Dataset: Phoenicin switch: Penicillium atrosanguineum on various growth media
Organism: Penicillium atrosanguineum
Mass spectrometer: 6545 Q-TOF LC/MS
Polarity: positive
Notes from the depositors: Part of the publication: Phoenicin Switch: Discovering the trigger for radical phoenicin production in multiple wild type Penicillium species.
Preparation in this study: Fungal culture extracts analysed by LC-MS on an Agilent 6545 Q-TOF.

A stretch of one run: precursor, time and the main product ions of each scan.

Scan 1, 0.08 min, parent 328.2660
WEAK, up to 5%	287.2155, 246.8926, 242.2282, 202.8702
STRONG, 25 to 60%	286.2184, 117.0719
VERY STRONG, over 60%	75.0256

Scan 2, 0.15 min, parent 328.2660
MEDIUM, 5 to 25%	286.2192
STRONG, 25 to 60%	328.2650, 75.0257
VERY STRONG, over 60%	117.0736

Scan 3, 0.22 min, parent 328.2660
MEDIUM, 5 to 25%	286.2181
STRONG, 25 to 60%	75.0254
VERY STRONG, over 60%	328.2665, 117.0733

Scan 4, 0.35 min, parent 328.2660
WEAK, up to 5%	244.8764
MEDIUM, 5 to 25%	286.2184
STRONG, 25 to 60%	75.0253
VERY STRONG, over 60%	328.2654, 117.0729

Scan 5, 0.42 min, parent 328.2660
MEDIUM, 5 to 25%	287.8817, 286.2180
STRONG, 25 to 60%	75.0255
VERY STRONG, over 60%	328.2662, 117.0730

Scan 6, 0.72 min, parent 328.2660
MEDIUM, 5 to 25%	286.2188, 75.0264
STRONG, 25 to 60%	328.2670
VERY STRONG, over 60%	117.0727

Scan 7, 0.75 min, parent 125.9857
MEDIUM, 5 to 25%	67.9352
VERY STRONG, over 60%	40.9689

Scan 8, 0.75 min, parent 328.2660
MEDIUM, 5 to 25%	286.2195
STRONG, 25 to 60%	75.0255
VERY STRONG, over 60%	328.2662, 117.0728

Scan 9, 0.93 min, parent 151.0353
STRONG, 25 to 60%	68.9821, 66.0183
VERY STRONG, over 60%	110.0083

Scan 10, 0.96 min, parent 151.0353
STRONG, 25 to 60%	68.9820, 66.0186
VERY STRONG, over 60%	110.0086

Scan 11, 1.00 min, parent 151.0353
STRONG, 25 to 60%	68.9818, 66.0183
VERY STRONG, over 60%	110.0079

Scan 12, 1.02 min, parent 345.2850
WEAK, up to 5%	328.0493, 301.0469, 286.2241, 281.1828, 261.9240, 143.1183, 129.1107, 122.9235, 84.0811
VERY STRONG, over 60%	345.2850

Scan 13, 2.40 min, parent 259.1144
MEDIUM, 5 to 25%	203.0693, 175.0714, 146.0247, 110.0586
STRONG, 25 to 60%	241.1105, 214.0621, 213.0568, 176.9573, 161.0592, 83.0506, 82.0544, 56.0491, 43.0177
VERY STRONG, over 60%	259.1183

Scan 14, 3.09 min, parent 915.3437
WEAK, up to 5%	879.3181, 832.0984, 804.2975, 750.2333, 715.2731, 633.1788, 613.1953, 611.1707, 598.1783, 568.1737, 448.1597, 347.0711, 331.0922, 301.0591, 285.0737, 262.0598, 251.1391, 219.0364, 197.0256, 95.0503, 70.0664
MEDIUM, 5 to 25%	898.3403, 897.3290, 803.2893, 785.2801, 501.1405, 111.9597
VERY STRONG, over 60%	915.3469

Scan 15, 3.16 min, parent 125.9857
WEAK, up to 5%	85.1880
MEDIUM, 5 to 25%	42.0330
STRONG, 25 to 60%	40.9689
VERY STRONG, over 60%	84.9602

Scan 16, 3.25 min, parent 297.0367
MEDIUM, 5 to 25%	279.1294, 182.0821, 121.0639
STRONG, 25 to 60%	241.0355, 239.1285, 197.0398, 191.1176, 185.0645, 185.0040, 169.1025, 125.0588, 88.0768
VERY STRONG, over 60%	278.1715, 225.0395, 84.0811

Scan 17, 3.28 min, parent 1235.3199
MEDIUM, 5 to 25%	961.2690, 940.2927
STRONG, 25 to 60%	1235.3218
VERY STRONG, over 60%	939.2925

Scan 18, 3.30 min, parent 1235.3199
WEAK, up to 5%	944.2939
MEDIUM, 5 to 25%	961.2725, 940.2916
STRONG, 25 to 60%	1235.3184
VERY STRONG, over 60%	939.2921

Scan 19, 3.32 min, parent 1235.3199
WEAK, up to 5%	965.8709, 965.4200, 962.0437, 940.3382, 405.0772
MEDIUM, 5 to 25%	962.2761, 961.2686, 944.2857, 940.2927
STRONG, 25 to 60%	1235.3158
VERY STRONG, over 60%	939.2902

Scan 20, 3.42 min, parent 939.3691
WEAK, up to 5%	922.6999, 922.4223, 833.6848
MEDIUM, 5 to 25%	923.3423
VERY STRONG, over 60%	922.3427

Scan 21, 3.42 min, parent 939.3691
WEAK, up to 5%	924.6276, 923.9524, 923.4773, 917.6218, 638.2072, 541.2244
MEDIUM, 5 to 25%	923.3425, 900.0084, 442.2384
VERY STRONG, over 60%	922.3418

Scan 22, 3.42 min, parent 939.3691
WEAK, up to 5%	897.2835, 886.3405, 638.8709
MEDIUM, 5 to 25%	933.4192, 923.3524, 852.2788, 834.3336, 810.2999, 795.2201, 757.2357, 750.2615, 615.1334, 527.1575, 516.1852, 426.1361, 357.1491, 277.0834, 160.0782
STRONG, 25 to 60%	620.1926, 552.1417
VERY STRONG, over 60%	922.3450, 904.3281, 638.2069

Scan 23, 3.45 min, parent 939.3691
MEDIUM, 5 to 25%	923.1522, 294.3556
STRONG, 25 to 60%	923.3411
VERY STRONG, over 60%	922.3452

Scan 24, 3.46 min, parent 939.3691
WEAK, up to 5%	904.3465
MEDIUM, 5 to 25%	939.3730, 934.5276, 934.2302, 921.3987, 638.2169
VERY STRONG, over 60%	922.3474

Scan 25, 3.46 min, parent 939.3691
MEDIUM, 5 to 25%	861.0386, 810.2745, 791.2474, 655.1563, 620.2175, 610.1195
STRONG, 25 to 60%	911.2923, 904.3362, 825.2031, 733.2422, 673.1606, 329.0000, 285.1374, 212.0894
VERY STRONG, over 60%	922.3505, 905.3394, 620.1919, 421.1134, 267.0442

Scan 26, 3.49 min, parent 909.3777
WEAK, up to 5%	421.1704, 339.1267
MEDIUM, 5 to 25%	797.3310, 626.2394, 608.2388, 547.2068, 513.1898, 495.1846, 453.1599, 437.1577, 435.1489, 409.1217, 407.1108, 392.1473, 306.0870, 279.1002, 261.0923, 249.0895, 225.1236, 211.0391, 197.1326, 165.0354
STRONG, 25 to 60%	607.2328, 565.2155, 341.1034, 323.0976
VERY STRONG, over 60%	909.3810, 625.2421

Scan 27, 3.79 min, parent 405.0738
MEDIUM, 5 to 25%	269.0649, 261.0246, 257.0473, 246.0193, 245.0494, 242.0725, 231.0431, 230.0603, 228.0479, 218.0247, 216.0440, 206.0629, 186.0874, 185.0792, 171.0658, 163.0394, 148.0558, 140.0343, 129.0684, 108.0518, 106.0774, 94.0666, 69.0308, 58.9949
STRONG, 25 to 60%	274.0542, 241.0733, 218.0609
VERY STRONG, over 60%	246.0578

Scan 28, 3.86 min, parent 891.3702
WEAK, up to 5%	874.3764, 779.3130, 719.2812, 625.2350, 589.2195, 579.1978, 548.2181, 419.1480, 383.1193, 341.1023, 309.0755, 295.0920, 261.0886, 251.1085, 249.0589, 225.1216, 167.0486, 164.1079, 151.0057
MEDIUM, 5 to 25%	547.2050, 495.1822, 453.1567, 435.1492, 323.0970, 279.1025, 249.0917
STRONG, 25 to 60%	607.2335
VERY STRONG, over 60%	891.3732

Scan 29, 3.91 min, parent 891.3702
WEAK, up to 5%	719.2979, 606.2247, 590.2313, 589.2157, 579.2014, 563.2451, 546.2419, 515.2114, 513.1938, 510.1560, 434.1931, 416.1681, 407.1595, 363.1300, 332.1167, 306.0954, 279.1014, 261.0909, 235.1053, 226.1084, 211.0396, 152.0689
MEDIUM, 5 to 25%	608.2425, 547.2000, 435.1467, 323.0984
STRONG, 25 to 60%	607.2369
VERY STRONG, over 60%	891.3738

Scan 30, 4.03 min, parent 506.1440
WEAK, up to 5%	398.0818, 356.1164, 311.0560, 285.0736, 272.1286, 251.0691, 229.0486, 192.0649, 191.0698, 178.0838, 149.0789, 147.0776, 105.0692, 91.0530, 77.0380
MEDIUM, 5 to 25%	328.1154, 301.0714, 283.0582, 273.0378, 254.1133, 245.0773, 239.0653, 232.0948, 148.0766, 133.0519, 119.0487
STRONG, 25 to 60%	107.0484
VERY STRONG, over 60%	150.0908

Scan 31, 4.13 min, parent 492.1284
WEAK, up to 5%	457.7217, 386.0856, 385.0947, 343.9998, 331.0785, 324.0853, 315.0888, 271.1145, 135.1410
MEDIUM, 5 to 25%	474.1770, 456.1636, 431.1089, 368.0768, 343.0826, 329.0659, 273.0705, 244.0767, 213.1023, 198.0644, 162.0542, 107.0480
STRONG, 25 to 60%	342.0977
VERY STRONG, over 60%	492.1273, 136.0751

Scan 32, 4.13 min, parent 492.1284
WEAK, up to 5%	314.1084, 294.0715, 217.0456, 198.0695, 151.0380, 108.0527
MEDIUM, 5 to 25%	316.0658, 301.0739, 299.0412, 286.0721, 283.0608, 280.1059, 257.0802, 245.0820, 242.1367, 230.0876, 230.0562, 226.0582, 213.1018, 213.0756, 191.0327, 162.0562, 157.0619, 117.0552
STRONG, 25 to 60%	185.1067, 119.0490, 107.0480
VERY STRONG, over 60%	136.0753

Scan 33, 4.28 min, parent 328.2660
WEAK, up to 5%	275.1588, 151.1073
STRONG, 25 to 60%	286.2185, 75.0249
VERY STRONG, over 60%	328.2655, 117.0722

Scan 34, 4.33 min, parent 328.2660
WEAK, up to 5%	325.0434, 310.1694, 299.0591, 293.0939, 292.1647, 246.1595, 85.1013
STRONG, 25 to 60%	286.2198, 75.0250
VERY STRONG, over 60%	328.2661, 117.0723

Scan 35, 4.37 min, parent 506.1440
WEAK, up to 5%	375.1218, 357.1080, 326.0996, 282.1055, 274.0424, 273.0366, 245.0819, 227.0684, 223.0752, 175.0758, 151.0400, 146.0590, 135.0409, 130.0671, 119.0475, 91.0547, 83.0129
MEDIUM, 5 to 25%	356.1106, 328.1165, 301.0706, 272.1274, 255.0636, 232.0948, 148.0741, 135.0677, 121.0650
STRONG, 25 to 60%	107.0486
VERY STRONG, over 60%	150.0907

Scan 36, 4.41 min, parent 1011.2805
WEAK, up to 5%	507.1469, 478.1533, 460.1362, 403.1186, 400.1015, 343.0778, 257.0434, 234.1130, 230.0797, 151.0946, 148.0743, 107.0482
MEDIUM, 5 to 25%	488.1342, 462.1542, 431.1116, 329.0639, 232.0970
STRONG, 25 to 60%	356.1132
VERY STRONG, over 60%	506.1438, 150.0909

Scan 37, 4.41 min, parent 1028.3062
WEAK, up to 5%	507.1495, 488.1300, 478.1459, 232.0964, 148.0766
MEDIUM, 5 to 25%	431.1086, 356.1107
STRONG, 25 to 60%	150.0901
VERY STRONG, over 60%	506.1440

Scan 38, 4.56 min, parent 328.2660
WEAK, up to 5%	174.9889
MEDIUM, 5 to 25%	286.2198
VERY STRONG, over 60%	328.2666, 117.0730, 75.0250

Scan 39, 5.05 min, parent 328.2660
WEAK, up to 5%	98.9849, 93.0689, 74.0413, 57.0697
MEDIUM, 5 to 25%	286.2183, 242.2285
STRONG, 25 to 60%	117.0717
VERY STRONG, over 60%	75.0255

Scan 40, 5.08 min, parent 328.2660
MEDIUM, 5 to 25%	286.2185, 75.0257
STRONG, 25 to 60%	328.2665
VERY STRONG, over 60%	117.0732

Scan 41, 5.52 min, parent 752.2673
WEAK, up to 5%	697.2617, 690.2612, 520.1658, 501.1531, 483.1468, 458.1891, 427.1613, 413.1443, 399.1155, 381.0903, 374.1657, 359.0680, 336.1568, 291.0804, 289.0695, 259.0625, 243.0972, 199.1073, 173.1293, 121.0625
MEDIUM, 5 to 25%	734.2566, 519.1636, 464.2091, 394.2005, 354.1696, 234.1126, 161.0953
VERY STRONG, over 60%	752.2674

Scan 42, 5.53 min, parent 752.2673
MEDIUM, 5 to 25%	752.2750, 734.2570, 483.1439, 464.2063, 459.1408, 455.1417, 399.1092, 381.1245, 381.0951, 363.1124, 359.0759, 354.1699, 337.0732, 335.0904, 327.1163, 301.1552, 291.0865, 277.0675, 267.1012, 243.0998, 241.0854, 221.1333, 161.0967, 159.0809
STRONG, 25 to 60%	501.1542, 289.0682
VERY STRONG, over 60%	519.1616, 234.1119

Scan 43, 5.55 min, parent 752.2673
MEDIUM, 5 to 25%	437.1368, 429.1428
STRONG, 25 to 60%	473.1565, 455.1454, 440.1263, 427.1572, 351.1276, 339.0885, 331.0791, 313.0722, 295.1273, 290.0732, 275.0519, 267.1026, 261.0755, 259.0201, 249.1247, 243.1016, 234.1117, 225.0881, 219.1032, 183.0818, 173.1290, 147.0783, 107.0484
VERY STRONG, over 60%	289.0697, 207.0269, 121.0646

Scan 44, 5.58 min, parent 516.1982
WEAK, up to 5%	456.9597, 378.1298, 334.1414, 324.1348, 323.1192, 270.7851, 243.0842, 232.0999
MEDIUM, 5 to 25%	473.2159, 279.1292, 254.0855, 172.0735
VERY STRONG, over 60%	516.1940, 472.2082, 272.0899

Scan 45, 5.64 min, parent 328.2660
WEAK, up to 5%	163.0878
STRONG, 25 to 60%	286.2174, 75.0253
VERY STRONG, over 60%	328.2657, 117.0733

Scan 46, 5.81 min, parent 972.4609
WEAK, up to 5%	479.2255, 442.1964, 434.2312, 201.1270, 199.1112
MEDIUM, 5 to 25%	460.2110, 245.1166, 234.1122, 227.1059
VERY STRONG, over 60%	478.2227

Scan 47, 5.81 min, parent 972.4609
WEAK, up to 5%	228.1085, 183.1166, 181.1025, 173.1328, 171.1158, 159.0788, 147.0789, 135.0449, 121.0644, 113.0593, 109.0639
MEDIUM, 5 to 25%	478.2184, 460.2094, 442.2010, 338.1384, 217.1224, 210.1026, 209.0964, 185.0960, 159.1178, 137.0595, 128.0689, 93.0693
STRONG, 25 to 60%	201.1274, 199.1112
VERY STRONG, over 60%	245.1170, 234.1117, 227.1069

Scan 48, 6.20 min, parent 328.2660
WEAK, up to 5%	98.9816, 57.0690
MEDIUM, 5 to 25%	286.2150, 242.2282
STRONG, 25 to 60%	117.0716
VERY STRONG, over 60%	75.0252

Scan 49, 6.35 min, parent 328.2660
WEAK, up to 5%	175.9943
MEDIUM, 5 to 25%	328.2665, 286.2191, 252.9970, 252.0040, 250.9997, 176.9886, 117.0737, 75.0251
STRONG, 25 to 60%	174.9921
VERY STRONG, over 60%	98.9839

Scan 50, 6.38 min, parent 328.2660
WEAK, up to 5%	286.2210, 252.0027, 75.0247
MEDIUM, 5 to 25%	328.2662, 252.9966, 250.9991, 176.9884, 175.9958, 117.0728
STRONG, 25 to 60%	174.9917
VERY STRONG, over 60%	98.9840

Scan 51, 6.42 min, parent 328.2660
WEAK, up to 5%	175.9961
MEDIUM, 5 to 25%	328.2664, 286.2187, 252.9959, 252.0025, 250.9989, 176.9885, 117.0732, 75.0256
VERY STRONG, over 60%	174.9915, 98.9843
